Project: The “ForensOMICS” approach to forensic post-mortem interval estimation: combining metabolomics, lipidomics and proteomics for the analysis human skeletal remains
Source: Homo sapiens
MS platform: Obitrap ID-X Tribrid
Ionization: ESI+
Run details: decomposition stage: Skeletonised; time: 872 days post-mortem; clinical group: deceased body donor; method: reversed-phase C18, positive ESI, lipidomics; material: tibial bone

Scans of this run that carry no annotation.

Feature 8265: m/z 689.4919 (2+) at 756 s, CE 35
strong (>30%): 133.086 173.456 177.112 173.465
medium (5-30%): 221.138 313.309 353.217 1302.500 309.191 357.338 977.814 887.765 290.262 507.301 329.143 151.089 121.115 126.823 121.306

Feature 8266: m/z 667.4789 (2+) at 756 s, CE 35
strong (>30%): 133.086 173.459 177.112
medium (5-30%): 221.138 147.361 199.125 147.350 147.340 147.370 309.189 488.363 1068.819 403.882 312.114 147.331 215.662 707.514 159.101 166.051 200.595 166.221 147.380

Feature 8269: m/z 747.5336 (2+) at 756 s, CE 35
strong (>30%): 133.086 173.456 177.112
medium (5-30%): 221.138 173.466 341.342 739.521 265.165 739.021 747.525 385.368 309.191 199.125 229.652 1301.929 283.175 1092.662 1081.802 1213.885 353.217 251.665 1125.818

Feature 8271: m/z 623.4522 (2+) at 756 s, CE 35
strong (>30%): 133.086 177.112 221.138 173.464
medium (5-30%): 173.454 313.310 784.491 353.217 199.125 117.091 964.713 828.516 502.814 309.191 283.174 131.070 229.652 767.462 623.454 679.411 1009.738 872.539

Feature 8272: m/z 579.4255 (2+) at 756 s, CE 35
strong (>30%): 173.459 133.086 177.112
medium (5-30%): 221.138 117.091 450.273 313.310 199.125 571.416 696.441 450.774 269.284 243.152 283.175 1112.738 353.218 679.411 828.515 591.354 635.226 155.099 784.489

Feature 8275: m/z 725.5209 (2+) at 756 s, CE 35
strong (>30%): 133.086 173.457 177.112 221.138
medium (5-30%): 173.466 199.125 916.568 1004.625 725.527 341.342 1213.881 397.245 327.201 353.217 873.539 385.367 1168.844 717.008 134.089 175.096 1031.628 309.191

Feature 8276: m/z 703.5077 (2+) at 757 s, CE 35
strong (>30%): 133.086 173.460 177.112
medium (5-30%): 341.342 221.138 695.498 916.567 199.126 353.218 1169.850 1080.795 1037.773 1012.911 385.368 899.687 616.809 519.898 662.747 917.558 219.994 305.879 190.343

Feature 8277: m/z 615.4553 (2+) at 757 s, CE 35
strong (>30%): 133.086 173.459 177.112 221.138
medium (5-30%): 341.341 251.665 309.190 784.488 117.091 385.369 992.753 1037.772 134.089 740.463 598.461 949.719 480.800 523.498 723.431 472.288 254.064 297.315

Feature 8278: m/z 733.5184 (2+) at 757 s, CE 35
strong (>30%): 133.086 173.457 177.112
medium (5-30%): 221.138 173.466 199.125 357.337 313.310 131.070 353.218 1273.896 960.594 251.664 725.504 914.194 1009.737 958.268 175.096 317.206 557.101 696.431 736.557

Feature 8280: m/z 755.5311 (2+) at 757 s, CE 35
strong (>30%): 133.086 173.458 177.112
medium (5-30%): 221.138 147.356 357.336 313.310 147.366 147.337 1273.906 755.531 309.191 199.125 1470.511 314.312 736.426 508.425 147.348 147.377 243.150 735.365 677.983

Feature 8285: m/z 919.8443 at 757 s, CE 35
strong (>30%): 601.523 375.186 358.178 636.709 346.093 279.864 221.184 345.967 95.085 109.101 143.871 133.091 125.009

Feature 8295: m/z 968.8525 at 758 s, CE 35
strong (>30%): 133.086 177.112
medium (5-30%): 332.705 221.139 307.106 529.491 282.837 193.232 258.754 263.096 562.912 503.867 170.186 253.143 189.242 161.860 119.901

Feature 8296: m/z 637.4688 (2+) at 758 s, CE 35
strong (>30%): 133.086 173.459 177.112
medium (5-30%): 221.138 199.124 117.091 341.341 828.512 229.651 784.494 740.464 134.089 385.369 207.638 353.217 447.934 904.686 767.460 1080.801 865.919 855.514 652.413

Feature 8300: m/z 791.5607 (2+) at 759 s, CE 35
strong (>30%): 133.086 177.112 173.464
medium (5-30%): 221.138 791.563 173.454 783.549 341.341 265.166 385.369 353.217 175.096 309.192 243.151 199.125 397.244 1048.646 355.793 159.101 1213.873 655.961 707.878

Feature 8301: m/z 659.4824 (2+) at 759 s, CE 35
strong (>30%): 133.086 173.459 177.112 221.138
medium (5-30%): 199.125 341.341 117.091 309.190 741.469 265.164 297.314 642.487 353.219 1036.779 385.367 740.460 131.070 1037.771 134.089 651.473 679.409 243.152

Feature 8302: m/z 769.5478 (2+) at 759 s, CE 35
strong (>30%): 133.086 173.464 177.112
medium (5-30%): 173.454 221.138 1212.881 1257.895 761.533 761.033 341.342 327.203 663.323 403.229 383.466 387.728 956.425 630.078 1048.648 361.034 453.964 131.070 309.191

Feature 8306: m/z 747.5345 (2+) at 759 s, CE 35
strong (>30%): 133.086 173.457 177.112
medium (5-30%): 221.138 385.369 173.466 341.342 199.125 739.522 229.651 1004.621 265.165 131.070 916.564 1256.909 1257.896 1036.767 1213.872 1475.538 794.362 988.600 900.548

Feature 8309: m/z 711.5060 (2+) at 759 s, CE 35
strong (>30%): 133.086 173.464 177.112
medium (5-30%): 173.454 221.138 711.504 199.125 313.311 243.151 309.191 353.217 872.541 703.493 917.569 828.518 175.096 741.002 873.545 1005.627 357.339 1248.489 948.221

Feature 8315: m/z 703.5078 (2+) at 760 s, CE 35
strong (>30%): 133.086 173.459 177.112
medium (5-30%): 221.138 341.342 309.191 686.510 872.541 283.175 199.126 385.367 695.494 353.218 1004.620 1048.649 427.019 916.566 1080.792 1036.781 251.665 855.512 134.089

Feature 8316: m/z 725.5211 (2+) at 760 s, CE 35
strong (>30%): 133.086 177.112 173.458
medium (5-30%): 221.138 199.125 725.521 147.357 717.008 385.369 341.342 353.217 175.096 717.511 1125.824 916.571 1124.821 1004.620 147.368 265.164 147.360 309.191 243.151

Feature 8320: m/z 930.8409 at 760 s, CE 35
strong (>30%): 631.490 757.253 459.032 133.086 748.660 288.072 793.930 361.360 218.815 167.088 177.782 102.953 95.085

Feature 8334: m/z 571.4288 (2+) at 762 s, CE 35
strong (>30%): 133.086 177.112
medium (5-30%): 173.462 221.138 199.125 428.262 147.352 147.362 372.232 554.435 117.091 243.152 371.229 243.653 679.410 591.358 147.373 447.406 341.342 635.385 696.434 904.691

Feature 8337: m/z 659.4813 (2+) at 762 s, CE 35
strong (>30%): 133.086 173.463 177.112
medium (5-30%): 341.341 221.138 199.125 117.091 173.454 828.517 385.371 309.191 651.468 723.436 353.217 784.489 650.968 370.907 531.712 175.097 257.585 948.709 301.527

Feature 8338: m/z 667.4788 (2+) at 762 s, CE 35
strong (>30%): 133.086 173.463 177.112
medium (5-30%): 173.454 221.138 659.466 309.191 767.463 199.125 313.309 1052.766 872.542 658.968 571.401 916.564 626.758 221.641 243.152 609.705 430.115 188.922 295.235

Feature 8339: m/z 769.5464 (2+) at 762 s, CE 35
strong (>30%): 133.086 173.457 177.112
medium (5-30%): 221.138 769.545 1213.862 341.341 353.215 916.565 1212.867 548.034 309.191 869.506 371.231 252.593 710.464 745.468 131.070 243.181 172.296 173.753 134.088

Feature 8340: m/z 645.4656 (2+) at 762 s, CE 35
strong (>30%): 133.086 173.463 177.112 221.138
medium (5-30%): 173.454 117.091 313.312 175.096 309.190 357.337 1008.739 199.125 1009.740 460.286 134.089 269.282 283.175 265.164 382.118 1053.773 364.295 921.695

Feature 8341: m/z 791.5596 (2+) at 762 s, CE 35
strong (>30%): 133.086 173.457 177.112 791.563 147.363
medium (5-30%): 221.138 147.352 341.343 147.342 353.219 147.372 147.383 147.324 229.651 260.954 316.876 181.937 145.480 147.305 147.334 134.089 156.883

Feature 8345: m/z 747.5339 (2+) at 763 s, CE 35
strong (>30%): 133.086 173.460 177.112
medium (5-30%): 747.540 221.138 341.342 265.164 960.594 309.191 175.096 1004.619 1049.640 131.070 385.367 221.640 134.089 1300.924 178.115 1168.842 1301.938 397.243 855.510

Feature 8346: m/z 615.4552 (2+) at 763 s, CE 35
strong (>30%): 133.086 173.461 177.112
medium (5-30%): 221.138 341.342 199.125 992.744 696.439 117.091 385.370 416.257 679.413 265.165 948.722 353.217 243.151 949.723 828.513 175.096 134.089 547.332 155.099

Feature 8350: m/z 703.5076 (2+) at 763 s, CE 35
strong (>30%): 133.086 177.112 173.464
medium (5-30%): 221.138 173.454 341.342 385.368 309.191 199.125 265.165 353.217 784.485 740.460 916.565 229.652 175.096 1125.829 785.816 355.792 195.696 770.606 283.175

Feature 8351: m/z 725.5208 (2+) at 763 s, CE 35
strong (>30%): 133.086 177.112 173.458 221.138
medium (5-30%): 341.342 385.368 199.125 265.164 717.510 309.191 1213.875 397.242 207.639 828.516 1169.846 1080.791 1036.774 134.089 1124.819 221.640 725.518 353.217

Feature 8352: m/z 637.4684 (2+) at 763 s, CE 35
strong (>30%): 133.086 177.112 173.456 221.138
medium (5-30%): 173.466 117.091 199.125 341.342 339.290 494.301 1036.769 1080.797 679.410 696.436 385.368 175.096 784.488 740.463 948.722 1037.778 811.488 243.151

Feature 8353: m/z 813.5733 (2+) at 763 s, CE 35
strong (>30%): 177.112 173.456 221.138 184.073 173.465 341.342
medium (5-30%): 805.554 199.125 1344.952 385.367 229.652 243.151 1257.914 265.165 283.175 353.217 1181.731 1212.871 175.096 356.294 1441.397 805.058

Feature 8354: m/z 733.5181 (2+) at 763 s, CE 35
strong (>30%): 133.086 177.112 173.459 221.138
medium (5-30%): 313.310 147.356 199.125 353.218 309.190 243.151 1184.835 265.164 357.336 134.089 1140.822 131.070 1272.903 147.366 1344.139 725.004 1314.139 175.096

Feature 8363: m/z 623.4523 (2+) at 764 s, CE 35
strong (>30%): 133.086 173.463 177.112
medium (5-30%): 221.138 173.454 828.512 313.310 309.190 1096.781 1052.760 199.125 133.052 490.858 709.936 614.258 175.096 313.631 276.961 281.672 246.288 169.202 117.091

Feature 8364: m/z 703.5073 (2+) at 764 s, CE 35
strong (>30%): 173.463 133.086 177.112
medium (5-30%): 173.453 221.138 290.627 1382.652 341.343 134.089 1272.808 983.029 551.176 294.002 406.484 247.540 286.992 151.643 282.611 214.984 134.508 140.834
weak (<5%): 126.584

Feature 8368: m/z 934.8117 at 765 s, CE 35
strong (>30%): 601.519 617.511 662.486 367.063 334.730 121.101 303.223
medium (5-30%): 122.086 105.903

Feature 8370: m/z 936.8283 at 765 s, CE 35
strong (>30%): 868.740
medium (5-30%): 605.550 440.820 335.880 333.811 264.289 220.818 229.989 181.907 133.086 112.924 112.919

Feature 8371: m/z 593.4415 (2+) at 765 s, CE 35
strong (>30%): 133.086 173.456 177.112
medium (5-30%): 173.466 221.138 341.341 117.091 283.176 243.151 385.368 199.125 124.080 767.465 265.164 636.388 450.274 784.487 1050.402 993.755 310.589 1097.629 191.550

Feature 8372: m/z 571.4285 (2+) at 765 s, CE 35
strong (>30%): 133.086 173.462 177.112 147.359
medium (5-30%): 199.125 221.138 147.350 723.437 635.386 999.040 443.040 147.369 972.063 372.229 769.816 117.091 147.339 273.345 516.265 371.227 147.378 175.267

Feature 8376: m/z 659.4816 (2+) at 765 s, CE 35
strong (>30%): 133.086 173.462 177.112
medium (5-30%): 221.138 341.342 199.125 243.151 828.517 948.718 993.745 1125.822 265.164 117.091 723.433 1080.795 397.244 740.462 1258.061 659.476 175.096 353.219 872.537

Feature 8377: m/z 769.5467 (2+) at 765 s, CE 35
strong (>30%): 173.461 133.086 177.112
medium (5-30%): 221.138 341.342 769.539 131.070 960.588 353.217 199.126 961.589 347.131 761.537 539.937 1080.799 333.709 229.651 175.097 475.153 375.877 385.369 210.747

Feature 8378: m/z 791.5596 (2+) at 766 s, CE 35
strong (>30%): 133.086 173.461 177.112
medium (5-30%): 791.564 221.138 1300.920 341.341 1048.653 199.126 265.164 1031.633 547.333 623.507 599.139 234.639 796.949 1315.916 873.287 921.663 173.876 210.596 178.115

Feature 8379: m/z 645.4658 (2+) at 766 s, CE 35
strong (>30%): 133.086 177.112 173.462
medium (5-30%): 221.138 313.310 147.356 357.337 199.125 117.091 1008.745 147.366 1052.765 147.346 1096.789 131.070 964.717 876.661 147.376 265.164 283.176 1167.703 147.336

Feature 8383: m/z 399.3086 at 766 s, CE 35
strong (>30%): 399.309
medium (5-30%): 296.295
weak (<5%): 129.055 71.085 91.874 139.000 187.050 74.933

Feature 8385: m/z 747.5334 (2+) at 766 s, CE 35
strong (>30%): 133.086 177.112
medium (5-30%): 173.457 221.138 341.341 747.537 385.367 147.360 1125.828 309.190 1301.929 131.070 353.218 1048.650 1257.901 229.652 199.125 173.466 265.164 828.517 147.350 243.151

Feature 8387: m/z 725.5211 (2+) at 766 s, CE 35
strong (>30%): 133.086 173.462 177.112
medium (5-30%): 221.138 199.125 353.217 717.510 341.342 725.519 1213.877 1212.876 173.453 385.368 1124.827 1168.849 397.245 1004.619 1125.822 175.097 872.545 1257.906 1048.640

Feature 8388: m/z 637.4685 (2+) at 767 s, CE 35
strong (>30%): 133.086 173.461 177.112
medium (5-30%): 221.138 341.341 784.491 309.191 1081.802 117.091 243.151 199.125 385.368 628.958 327.201 811.489 397.243 1037.778 229.651 767.466 283.175 872.538 175.097

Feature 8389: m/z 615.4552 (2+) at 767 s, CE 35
strong (>30%): 133.086 177.112 173.463
medium (5-30%): 221.138 117.091 265.165 341.342 872.536 134.089 385.369 598.462 904.689 635.384 472.286 740.465 199.125 243.151 606.940 767.459 607.443 173.454 828.513

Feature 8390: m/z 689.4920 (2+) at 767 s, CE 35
strong (>30%): 133.086 177.112 173.457
medium (5-30%): 221.138 313.310 357.336 681.477 1140.818 1096.787 872.542 173.466 916.559 243.152 283.175 1141.822 134.089 1097.790 353.217 1004.623 397.242 207.638 131.070

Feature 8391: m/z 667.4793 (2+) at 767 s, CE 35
strong (>30%): 133.086 177.112 173.458 221.138
medium (5-30%): 313.310 1052.766 199.125 265.164 131.070 828.514 283.175 309.191 229.651 784.491 667.480 397.244 357.336 659.467 221.640 658.965 1140.820 1141.812

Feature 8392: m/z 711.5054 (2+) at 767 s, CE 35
strong (>30%): 133.086 177.112
medium (5-30%): 221.138 173.464 313.310 147.355 147.365 702.990 357.337 1096.791 173.454 1140.819 703.494 131.070 265.165 199.125 283.175 1097.803 243.151 175.097 1004.616 711.503

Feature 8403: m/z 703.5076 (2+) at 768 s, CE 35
strong (>30%): 133.086 177.112 173.459
medium (5-30%): 221.138 147.361 694.993 341.342 385.370 1124.817 175.096 243.151 131.070 916.569 872.540 353.217 1169.847 960.592 147.350 1080.798 1048.651 1004.614 695.495

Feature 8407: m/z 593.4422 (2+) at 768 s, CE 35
strong (>30%): 133.086 173.458 177.112 221.138
medium (5-30%): 117.091 199.125 243.151 309.191 353.219 458.787 341.341 696.438 450.277 385.370 723.435 585.428 215.499 145.613 459.284 583.841 306.331 179.654

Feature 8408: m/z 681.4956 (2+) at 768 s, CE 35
strong (>30%): 133.086 173.456 177.112
medium (5-30%): 221.138 199.125 173.466 385.368 1125.824 664.460 353.217 1124.823 673.480 681.496 131.070 341.342 265.165 740.466 124.080 872.545 948.723 1037.784 327.202

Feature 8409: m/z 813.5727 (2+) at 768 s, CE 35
strong (>30%): 177.112 173.459 813.572 221.138 147.362
medium (5-30%): 341.342 229.651 283.175 1092.667 147.351 805.561 1137.699 1169.852 1256.909 385.369 265.164 353.217 1345.953 147.372 147.341 1344.963 147.332

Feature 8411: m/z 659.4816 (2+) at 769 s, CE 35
strong (>30%): 133.086 177.112 173.464 221.138 173.455
medium (5-30%): 117.091 341.341 651.465 283.175 199.125 229.652 385.368 1124.815 872.548 353.216 987.585 828.511 723.434 948.721 1081.803 309.190 992.741

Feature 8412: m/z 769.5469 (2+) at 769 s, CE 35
strong (>30%): 133.086 173.459 221.138 177.112
medium (5-30%): 341.342 385.368 353.216 199.125 761.535 1080.793 1169.857 175.096 155.099 1301.930 410.886 948.703 131.070 617.227 207.639 190.711 795.262 239.148

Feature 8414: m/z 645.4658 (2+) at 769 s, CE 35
strong (>30%): 133.086 173.458 177.112
medium (5-30%): 221.138 199.125 313.310 784.490 117.091 1053.778 353.216 1052.759 229.651 1009.737 131.070 367.580 1109.074 178.115 124.081 354.710 242.175 496.611 267.086

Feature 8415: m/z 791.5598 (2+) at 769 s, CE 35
strong (>30%): 133.086 173.463 177.112
medium (5-30%): 221.138 791.561 265.165 341.342 1048.645 783.544 1256.898 385.368 309.191 173.453 243.151 916.574 441.269 943.382 229.651 136.155 272.904 333.337 569.706
